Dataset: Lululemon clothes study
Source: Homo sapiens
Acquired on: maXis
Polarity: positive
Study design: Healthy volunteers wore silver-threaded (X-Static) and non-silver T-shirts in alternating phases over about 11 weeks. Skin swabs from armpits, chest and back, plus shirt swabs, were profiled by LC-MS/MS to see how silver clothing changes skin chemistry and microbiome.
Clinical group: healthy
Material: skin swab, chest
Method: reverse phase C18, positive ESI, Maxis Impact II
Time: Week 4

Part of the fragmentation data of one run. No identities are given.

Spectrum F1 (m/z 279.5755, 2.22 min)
# Ion m/z  rel_int %
268.0665  100
277.0771  63
259.0586  39
263.0962  38
219.0624  35
86.1035  30
185.0817  29
264.1049  29
199.0972  28
184.0773  27
209.0824  26
196.0461  25
201.0126  25
203.0242  25
253.9451  24
193.0462  22
161.0126  21
166.0908  21
167.0701  21
236.0405  21
269.0308  21
143.1035  21
213.0432  21
271.0958  21
273.1029  21
128.0757  20
248.1175  20
150.1248  19
177.0583  19
183.0681  19
191.0713  19
160.0588  19
189.0550  19
222.1850  19
116.9902  18
170.0563  18

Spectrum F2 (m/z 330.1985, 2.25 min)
# Ion m/z  rel_int %
330.2021  100
137.0631  42
167.0727  39
297.1373  33
200.1032  31
217.0821  26
328.1273  20
238.1040  20
314.1821  19
149.0579  19
271.1370  19
111.0682  18
161.0656  18
183.0855  18
185.0755  17
139.0516  17
141.0478  17
193.0766  17
269.1349  16
275.1669  16
299.1041  16
154.1284  16
311.1993  15
197.0805  15
217.1994  15
283.0887  15
139.0775  14
193.1292  14
198.1008  14
213.1332  14
288.0694  14
311.1537  14
209.1198  14
285.1094  14
183.1219  13
227.1008  13

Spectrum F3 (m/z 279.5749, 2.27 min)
# Ion m/z  rel_int %
268.0718  100
259.0637  81
185.0818  78
263.0994  63
185.0104  50
277.0768  45
153.0547  37
97.0294  33
98.9750  30
260.0639  30
152.9660  28
187.0748  28
273.0270  28
199.0914  27
121.1010  25
181.0839  24
251.0999  24
269.0893  24
114.0641  23
254.7802  23
154.0665  22
211.0507  22
129.0579  22
156.0752  22
157.0995  22
223.1059  22
228.0230  22
115.0425  21
128.9832  21
165.0517  20
189.0411  20
195.0978  20
203.1100  20
225.0735  20
234.0923  20
245.1212  20

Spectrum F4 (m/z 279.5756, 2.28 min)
# Ion m/z  rel_int %
268.0719  100
185.0797  87
259.0612  35
277.0779  31
269.0743  22
251.1297  22
223.0510  20
186.0842  18
243.0191  18
115.0404  17
153.0549  17
261.1388  17
241.0476  15
202.0528  13
227.0918  13
203.0185  13
246.0294  13
144.0651  12
167.0725  12
170.0537  12
234.0814  12
81.0303  12
98.9770  12
134.9955  12
171.0654  12
199.0268  12
219.0052  12
110.9848  11
233.0666  11
264.0885  11
125.0579  11
232.0614  11
127.0345  10
196.0320  10
278.0750  10
107.0483  10

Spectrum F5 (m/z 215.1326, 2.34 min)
# Ion m/z  rel_int %
168.0574  100
199.0972  94
173.1006  91
195.0547  91
155.1041  89
198.1514  89
181.0847  83
97.0999  80
139.0776  80
111.0767  77
156.1102  77
168.0755  74
135.0928  71
169.0140  71
195.9904  66
187.0233  57
197.1127  46

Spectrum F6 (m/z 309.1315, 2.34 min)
# Ion m/z  rel_int %
309.1317  100
249.1071  39
241.1282  28
305.9870  27
117.0527  26
239.0207  26
290.1894  25
198.1234  24
299.1043  23
307.1935  23
223.0645  23
91.0549  22
152.0587  22
303.0401  22
173.1163  21
239.1501  21
243.0773  21
273.1655  21
123.0793  20
273.0339  20
290.1577  20
183.1059  20
307.1271  20
180.1028  19
245.0840  19
251.0837  19
292.1297  19
277.1096  18
179.0887  17
186.1229  17
224.0233  17
250.1166  17
251.1381  17
265.1545  17
127.0770  17
230.1029  17

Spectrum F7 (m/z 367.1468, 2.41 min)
# Ion m/z  rel_int %
367.1520  100
365.1395  46
139.0493  30
365.1745  25
172.1113  25
323.1616  25
140.0561  23
122.0804  22
141.0666  20
181.0312  20
209.0709  20
210.1057  20
271.0430  20
281.0349  20
113.0624  19
137.0906  19
145.0563  19
281.1384  19
305.1835  19
204.1330  18
299.1625  18
330.1731  18
95.0600  18
133.0772  18
181.0553  18
197.0538  18
152.0732  17
173.0951  17
359.0053  17
155.0568  16
209.0332  16
222.0808  16
261.0711  16
325.0803  16
339.0872  16
347.1955  16

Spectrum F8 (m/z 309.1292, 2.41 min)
# Ion m/z  rel_int %
309.1318  100
249.1084  57
115.0745  32
145.0971  25
189.1259  25
139.0633  25
205.0702  24
229.1309  24
251.1156  24
277.1855  23
96.0625  23
250.1068  21
95.0541  21
262.0695  21
271.1414  21
121.0615  20
216.0854  20
129.1008  19
201.0575  19
254.0750  18
235.0469  18
267.1262  18
275.1205  18
127.1083  16
199.1841  16
216.1089  16
230.0845  16
291.0751  16
191.0919  15
202.1008  15
291.1272  14
307.1846  14
123.0416  14
156.0777  14
164.1483  14
237.8703  14

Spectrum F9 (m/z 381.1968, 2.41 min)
# Ion m/z  rel_int %
381.1946  100
379.1295  51
379.2126  51
324.1110  42
336.1599  34
290.0703  34
217.0760  33
161.0604  32
379.1872  32
305.1024  30
121.0441  29
145.0659  29
213.0778  28
135.0857  28
177.0555  28
323.1601  28
372.2065  28
379.1530  28
145.1163  27
309.1298  27
107.0874  26
125.0934  26
199.0853  26
158.0619  25
255.1172  25
311.0902  25
228.0680  24
315.1215  24
127.0410  23
143.1057  23
181.0901  23
207.1028  23
303.0501  23
305.1476  23
363.1889  23
83.0486  22

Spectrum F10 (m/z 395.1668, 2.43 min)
# Ion m/z  rel_int %
209.0787  100
393.2088  63
130.0871  13
153.0910  12
393.1559  12
335.1640  11
326.9137  11
210.0810  11
339.1571  11
392.9943  11
200.0311  11
210.1260  10
225.0347  10
317.1514  10
209.0432  9
229.1220  9
338.0504  9
209.1099  9
211.0869  9
118.0588  8
193.0876  8
205.1245  8
177.0556  8
189.1397  8
343.0558  8
385.2163  8
167.0700  8
175.1106  8
272.0704  8
277.0862  8
337.1718  8
143.1177  7
153.0660  7
185.0620  7
208.1027  7
316.1725  7

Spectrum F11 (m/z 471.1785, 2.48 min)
# Ion m/z  rel_int %
471.1813  100
469.1775  22
181.0474  14
244.1028  14
187.1212  12
176.0659  12
234.0902  12
437.2376  12
189.0467  11
234.0345  11
87.0559  10
201.0812  10
161.0605  10
255.0283  10
258.1450  10
283.1456  10
388.0396  10
155.0718  10
215.0330  10
221.1145  9
273.1324  9
299.1454  9
414.2372  9
465.2176  9
95.0542  9
282.1011  9
284.1450  9
238.1193  9
373.1410  9
199.0606  8
212.1192  8
269.0959  8
278.1148  8
279.1353  8
285.1329  8
356.1135  8

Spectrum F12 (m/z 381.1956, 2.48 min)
# Ion m/z  rel_int %
381.2007  100
363.1874  51
305.1487  35
379.1852  35
207.1362  33
211.0979  33
329.1500  32
218.0896  30
257.1508  29
324.1661  29
247.1302  28
323.1562  28
179.0672  27
241.1064  27
345.1760  27
91.0567  26
99.0444  26
165.0606  26
361.1381  26
141.0549  25
207.0686  25
321.1388  25
375.1441  25
379.1508  24
219.1349  24
251.0842  24
370.1350  24
147.0518  23
181.0474  23
221.0909  23
268.1266  23
365.1063  23
238.8667  22
295.1154  22
328.1716  22
362.1387  22

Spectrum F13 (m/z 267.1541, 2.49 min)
# Ion m/z  rel_int %
267.1566  100
249.1146  17
123.1124  9
249.0592  9
257.1508  9
193.0904  8
109.0999  8
97.0175  8
248.0953  8
249.0828  8
149.0579  7
259.1313  7
127.0747  7
135.1182  7
139.0540  7
141.0478  7
209.1081  7
173.0978  6
209.1161  6
212.0994  6
170.0666  6
187.0983  6
128.0847  6
221.0760  6
99.0840  6
121.0462  5
189.0932  5
245.9638  5
251.1284  5
181.0795  5
195.0963  5
211.0595  5
259.0833  5
167.0983  5
228.0561  5
250.1227  5

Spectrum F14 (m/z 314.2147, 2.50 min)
# Ion m/z  rel_int %
295.1887  100
133.0888  98
312.1591  86
199.0605  81
297.1857  80
127.0365  68
293.1106  68
149.0585  66
116.0722  63
221.1441  61
147.1039  59
167.1343  59
193.1042  59
137.0324  58
151.0368  58
99.0801  56
158.0544  56
158.1171  56
293.0526  56
272.0670  54
285.1093  53
197.0790  51
287.0798  51
95.0501  49
177.1112  49
187.0966  49
192.0264  49
282.0475  49
130.0871  47
305.1026  47
186.0983  46
197.0147  46
151.0607  44
277.1127  42
290.0297  42
150.0589  41

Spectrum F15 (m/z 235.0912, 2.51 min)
# Ion m/z  rel_int %
235.0948  100
184.0582  34
193.0821  23
105.0671  22
169.0475  22
225.1034  22
176.9973  19
199.1336  19
220.0704  18
135.0788  18
217.1466  18
203.0959  17
113.0583  16
195.0879  16
114.0578  15
123.0991  15
195.0295  14
216.0387  13
167.0468  13
219.0995  13
191.0865  10

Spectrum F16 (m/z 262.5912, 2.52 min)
# Ion m/z  rel_int %
251.0860  100
127.0387  97
155.0551  96
242.1029  90
158.9935  79
201.2213  76
197.0621  74
260.0896  67
144.0685  64
252.0974  59
175.1395  57
227.0776  57
182.0601  54
261.0883  54
206.0723  53
243.0675  51
172.0016  50
158.0668  49
175.0762  47
225.0793  47
103.0943  46
162.0754  46
229.1221  46
121.0604  44
197.9913  44
259.0894  44
212.0760  43
252.0663  43
111.0466  41
159.0825  41
161.0881  41
201.1296  41
228.0800  41
171.1177  40
191.0726  40
203.0702  40

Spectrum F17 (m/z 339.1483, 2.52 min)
# Ion m/z  rel_int %
339.1533  100
139.0502  28
321.1420  26
281.1349  23
121.0381  19
251.0903  18
337.0975  17
322.1492  17
140.0513  15
337.1489  15
198.1090  15
307.0708  15
316.0787  15
159.0724  15
198.0866  15
235.1200  14
290.0600  14
93.0494  14
137.0929  14
281.1817  14
219.0197  13
315.0860  13
197.0900  13
215.0503  13
269.1871  13
305.1580  13
317.0864  13
209.1541  12
217.0965  12
286.0345  12
330.1223  12
336.9013  12
83.0486  11
262.0920  11
283.0482  11
283.1554  11

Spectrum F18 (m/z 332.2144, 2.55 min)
# Ion m/z  rel_int %
176.1045  100
159.0759  54
269.0797  37
234.0833  36
250.0755  34
277.1249  34
160.0789  33
238.0948  32
99.0444  31
130.9995  30
271.1023  29
297.1811  29
157.1220  28
196.0767  28
241.0724  28
149.0589  28
159.1178  28
164.0643  28
211.0730  28
230.1662  28
237.0815  28
143.1106  27
193.0932  27
217.1202  27
116.0744  26
171.0420  26
197.1238  26
239.1052  26
269.1319  26
307.0852  26
177.1058  25
178.0727  25
191.0784  25
237.0903  25
251.1569  25
271.1646  25

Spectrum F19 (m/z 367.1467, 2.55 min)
# Ion m/z  rel_int %
349.1362  100
181.0849  86
121.0387  67
188.0732  55
350.1578  54
365.2108  49
211.0943  45
347.1951  45
348.0907  45
142.0880  44
139.0517  43
305.1299  43
226.0666  40
237.1125  39
251.0901  39
284.1049  39
305.1827  39
345.0432  39
365.1367  39
173.1372  38
281.1086  38
337.6698  38
106.0759  37
314.6836  37
330.1806  36
122.0629  35
207.0632  35
297.0996  35
308.1750  35
125.0958  33
198.0933  33
253.0953  33
311.1377  33
153.0696  32
209.1169  32
252.0856  32

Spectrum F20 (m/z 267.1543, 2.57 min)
# Ion m/z  rel_int %
267.1556  100
209.1150  13
265.1479  12
219.0230  10
185.1117  10
187.0970  9
172.0749  9
249.1122  9
152.0758  7
208.1016  7
118.0913  7
169.0800  7
188.0732  7
191.0674  7
165.0376  6
249.1505  6
231.0977  6
245.1400  6
253.1238  6
169.1175  6
179.1073  6
198.1429  6
121.0726  5
181.0849  5
120.0820  5
163.0455  5
164.1077  5
247.0864  5
182.1181  5
149.0993  5
220.1178  5
245.0715  5
251.0906  5
247.0395  4
250.1448  4
153.0844  4

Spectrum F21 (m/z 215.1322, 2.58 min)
# Ion m/z  rel_int %
154.1221  100
172.1337  87
137.0960  23
173.1331  13
109.1022  12
197.1246  12
119.0846  11
110.0965  8
180.1009  8
97.1038  8
172.0880  8
167.1215  7
95.0847  7
111.1190  7
137.0255  7
198.1287  7
207.0801  7
181.0796  6
198.0392  6
155.1169  6
203.0563  6
101.0543  6
125.0958  5
154.1705  5
168.1374  5
199.0943  5
141.0502  5
141.0855  4
144.0508  4
169.1020  4
196.1297  4
173.0507  3

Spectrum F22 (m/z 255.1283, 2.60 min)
# Ion m/z  rel_int %
195.0980  100
255.1274  33
196.1040  27
253.1360  10
125.0911  9
165.0936  9
193.1178  9
217.1081  9
244.1024  8
225.0105  8
151.1487  8
168.0416  7
193.0818  7
151.0238  7
227.0224  7
237.1431  6
237.1979  6
133.0472  6
195.2156  6
196.0791  6
159.1226  6
179.1016  6
203.1439  6
236.1348  5
154.0861  5
158.0968  5
181.1194  5
182.1339  5
208.1396  5
193.9877  5
211.0592  5
218.1275  5
235.9359  5
121.1031  5
239.1249  5
218.0805  4

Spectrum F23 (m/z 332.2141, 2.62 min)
# Ion m/z  rel_int %
160.1329  100
159.0764  96
176.1023  72
175.0683  34
215.1221  30
247.1639  29
167.0683  28
113.0709  27
237.0234  26
299.1853  25
253.1944  24
114.0450  24
207.1173  24
229.1310  24
128.1162  23
150.0644  23
201.1339  23
174.1469  22
296.1185  22
160.0839  21
324.0968  21
133.0819  21
147.0769  21
287.1372  21
129.0624  20
205.0874  20
176.9999  20
225.1153  20
296.0877  20
155.1169  19
177.1059  19
201.1141  19
86.0949  18
175.1818  18
212.1284  18
270.1411  18

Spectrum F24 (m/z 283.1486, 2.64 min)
# Ion m/z  rel_int %
283.1516  100
265.1381  17
266.1447  11
189.0522  9
281.1422  9
249.1492  8
247.1367  8
101.0583  7
109.0632  7
179.0993  7
250.1449  7
166.1293  7
107.0875  6
225.1147  6
174.9711  6
204.2130  6
186.0740  6
274.1274  6
180.1001  5
191.1087  5
254.0531  5
188.1279  5
226.1386  5
174.0687  5
231.0948  5
264.1502  5
266.1003  5
183.0654  5
177.0928  4
216.0799  4
222.0752  4
151.0731  4
196.0796  4
219.1704  4
138.9813  4
202.1039  4

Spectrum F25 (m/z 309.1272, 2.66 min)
# Ion m/z  rel_int %
309.1306  100
307.0879  18
307.1438  15
123.1169  14
169.0373  13
217.0705  13
256.0855  13
145.1045  12
215.1383  12
263.1220  12
125.0981  11
137.0931  11
227.0079  11
231.0918  11
223.1151  11
286.0856  11
291.1843  11
143.1083  10
212.1199  10
221.1029  10
86.0573  10
97.0019  10
149.1261  10
249.0689  10
107.0834  9
177.0822  9
101.0564  9
230.1180  9
234.0869  9
242.0507  9
247.0897  9
250.1418  9
165.1298  9
171.1046  9
132.1051  8
270.0542  8

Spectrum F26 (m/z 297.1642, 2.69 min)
# Ion m/z  rel_int %
185.0538  100
256.1713  94
196.1324  83
155.0569  79
243.1050  79
95.0600  77
231.1370  75
259.1089  75
191.0811  71
193.0876  71
167.0648  69
179.1152  69
95.0833  67
138.0601  67
245.0371  67
225.0975  65
279.0695  65
139.0516  62
156.1624  60
209.0852  60
269.0894  60
163.0760  58
186.0684  58
277.0962  58
165.0913  56
198.0167  56
237.1185  54
203.0704  52
127.1106  50
203.1044  50
237.0909  50
251.0022  50
295.1601  50
159.1329  48
211.1260  48
207.0972  46

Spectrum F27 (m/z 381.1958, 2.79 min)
# Ion m/z  rel_int %
381.2002  100
345.1833  26
363.1872  20
181.0583  20
195.0974  17
279.1223  16
173.0666  15
364.1959  15
365.1248  13
221.1384  12
197.0792  11
152.1128  11
336.2042  11
125.0691  10
192.0956  10
228.0804  10
273.1162  10
365.2074  10
371.1667  10
99.0782  10
143.1097  10
239.1347  10
189.0879  10
334.0751  10
183.1383  9
225.0708  9
231.1040  9
237.1137  9
165.0607  9
268.1627  9
291.1469  9
322.1391  9
125.0936  9
135.0790  9
365.1637  9
201.1426  8

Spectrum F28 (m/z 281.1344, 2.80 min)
# Ion m/z  rel_int %
281.1381  100
263.1411  84
265.1398  65
121.0302  50
207.0990  50
123.0402  38
165.0918  38
240.0809  37
139.0517  33
191.0591  32
220.1119  31
99.0405  30
133.0291  29
247.1271  29
143.0701  28
161.0959  28
263.0960  28
143.1059  27
157.1021  26
159.0802  26
265.1771  26
273.0996  26
101.0583  25
113.0592  25
123.0218  24
181.0447  24
236.1720  24
263.0540  24
147.0733  23
165.0734  23
165.1271  23
167.1138  23
171.0993  23
187.1049  23
202.0897  23
205.1260  23

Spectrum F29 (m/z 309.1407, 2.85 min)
# Ion m/z  rel_int %
121.0425  100
307.1499  74
139.0447  72
191.1062  63
181.0492  59
293.1692  59
235.1046  53
213.0929  51
274.0982  51
109.0669  50
241.0976  49
151.1002  47
97.0667  46
101.0605  46
229.0140  45
293.2054  45
122.0411  43
189.1264  43
121.1013  42
152.1424  42
177.0825  41
193.1323  41
195.0884  41
293.1351  41
119.0797  39
211.0107  39
262.1251  39
124.0380  38
127.1096  38
247.0305  38
119.0963  37
135.0815  37
195.0661  37
219.1354  37
236.0622  37
244.0286  37

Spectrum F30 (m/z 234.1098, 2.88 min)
# Ion m/z  rel_int %
234.1122  100
113.0578  56
183.0708  31
182.0779  26
212.1091  21
175.1107  20
187.1104  19
212.0734  19
157.1046  16
181.0528  16
190.0942  16
101.0603  15
159.1179  15
177.0901  15
189.0440  15
155.0743  15
147.0516  13
173.1136  13
217.1174  12
205.1389  10
183.0924  10
183.0439  6

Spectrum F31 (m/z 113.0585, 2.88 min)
# Ion m/z  rel_int %
113.0600  100
95.0841  30

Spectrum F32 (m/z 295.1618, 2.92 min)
# Ion m/z  rel_int %
295.1593  100
181.0474  49
139.0497  41
191.0917  32
250.1506  25
279.1361  25
131.0471  21
130.0565  21
137.0951  21
251.1111  21
99.0423  20
219.1316  19
245.1427  19
97.0977  18
158.9924  18
211.0417  18
236.1225  18
277.1100  18
293.1264  18
177.0924  17
232.1702  16
237.0415  16
219.0048  16
291.7343  16
121.0373  15
213.0979  15
251.1343  15
276.1252  14
135.0161  13
193.0485  13
201.0714  13
209.0848  13
215.0560  13
251.2006  13
278.1741  13
169.0162  13

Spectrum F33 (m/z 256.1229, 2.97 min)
# Ion m/z  rel_int %
256.1239  100
234.1176  24
233.0701  19
239.1283  14
212.0997  13
146.0607  11
251.0787  10
163.1192  10
196.0889  10
141.0643  9
177.0927  9
211.1000  9
177.0476  9
210.1477  9
99.1277  9
123.0792  9
193.1097  9
218.1024  9
183.0842  8
213.0023  8
225.0586  8
234.0710  8
237.1093  8
247.0801  8
249.0027  8
250.1573  8
89.0573  8
91.0529  8
179.0379  8
204.1217  8
207.0513  8
247.1020  8
165.0247  7
181.1143  7
203.1073  7
235.1264  7

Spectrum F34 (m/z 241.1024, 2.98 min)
# Ion m/z  rel_int %
241.1046  100
223.1345  13
163.1091  12
125.0601  9
137.1023  9
106.0349  8
198.0896  8
167.0468  8
207.1058  7
230.1269  7
161.0934  7
177.0900  7
137.0650  7
225.1124  7
181.1224  7
205.1131  6
152.1151  6
237.0756  6
125.0935  5
207.1402  5
205.0846  5
232.0189  4
149.0968  4
161.9919  3

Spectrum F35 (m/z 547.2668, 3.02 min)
# Ion m/z  rel_int %
285.1300  100
286.1382  36
181.0467  23
227.0558  22
305.1323  20
319.1098  15
283.1758  14
247.0989  14
269.0959  12
337.1115  12
545.2599  12
176.0933  11
129.1009  11
227.1308  11
479.0686  11
113.0964  10
210.1145  10
291.1330  10
418.6669  10
427.2018  10
222.0928  10
264.0853  10
313.1275  10
428.1779  10
287.1095  10
302.2223  10
330.1299  10
354.1132  10
545.3279  10
351.1775  9
417.0995  9
194.0796  9
261.0970  9
262.1181  9
310.1498  9
400.1605  9

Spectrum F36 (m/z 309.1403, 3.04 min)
# Ion m/z  rel_int %
309.1430  100
307.1517  66
168.0805  15
113.0561  15
219.0847  15
291.1010  15
226.0426  12
248.1406  12
133.1025  12
84.0900  11
203.0817  11
217.1729  11
165.0923  11
191.1443  11
234.1014  10
305.0434  10
121.0440  10
194.1156  9
222.1165  9
229.1060  9
236.0984  9
291.1737  9
155.0693  9
192.1064  9
215.1410  9
217.0849  9
251.1668  9
155.1065  9
163.1116  9
200.1804  9
99.0424  8
197.1265  8
211.1665  8
265.1575  8
302.9531  8
111.0451  8

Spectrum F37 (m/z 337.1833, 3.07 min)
# Ion m/z  rel_int %
337.1874  100
156.1378  30
319.1735  28
209.1230  25
276.1682  22
139.1100  22
310.0977  22
170.0981  21
274.0255  20
320.1978  20
216.0655  18
253.0418  18
281.0990  18
335.1682  18
113.0627  17
161.0658  17
181.1683  16
321.1744  16
328.1109  16
145.0470  16
138.1305  15
181.0518  15
182.0539  15
256.1208  15
283.1562  15
305.1379  15
199.1480  15
227.0022  15
244.1499  15
151.0830  14
228.0611  14
156.1004  14
275.0650  14
317.0873  14
181.1281  13
275.1674  13

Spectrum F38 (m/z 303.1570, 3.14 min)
# Ion m/z  rel_int %
267.1592  100
267.1946  23
209.1170  22
271.0874  20
268.1610  19
113.0608  18
251.1330  18
137.0580  17
214.1301  17
103.0802  16
301.1705  16
116.0765  15
167.1136  15
219.0906  15
250.1508  15
97.0704  14
166.1188  14
224.1393  14
287.0730  14
295.1118  14
111.0849  14
180.9964  14
270.1716  14
107.0833  13
224.0916  13
232.1553  13
279.0520  13
114.0620  13
161.0958  13
242.0875  13
255.1713  13
267.1197  13
189.1643  13
233.1364  13
249.1512  13
283.0181  13

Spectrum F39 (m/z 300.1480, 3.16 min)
# Ion m/z  rel_int %
300.1509  100
107.0479  82
267.1521  59
187.1158  38
249.1454  35
170.0770  30
194.0518  29
290.1823  29
171.1253  26
225.0496  26
231.1394  26
185.0484  25
166.1240  24
240.1487  24
282.1846  24
161.0933  23
156.1051  22
179.1018  22
191.0205  22
255.1237  22
259.0928  22
265.1057  22
229.1219  22
247.0910  22
104.0794  21
107.0730  21
137.0953  21
184.1149  21
283.1498  21
141.0927  20
239.1313  20
109.0627  20
119.0889  20
139.0493  20
181.0527  20
291.1058  20

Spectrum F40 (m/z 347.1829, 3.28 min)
# Ion m/z  rel_int %
137.0611  100
167.0160  86
330.1973  83
204.0848  76
228.0893  76
199.0971  74
135.0789  66
230.0695  66
89.0592  62
162.1018  60
177.0265  59
190.0914  59
295.1394  59
169.1330  57
209.1400  55
240.0932  55
279.0955  53
177.0927  52
231.1643  52
254.1069  50
138.0648  48
241.0879  48
287.1407  48
323.1154  48
103.0601  47
125.0579  47
178.9980  47
189.0932  47
242.1125  47
270.0966  47
272.0934  47
313.1064  47
323.1726  47
103.0803  45
213.1158  45
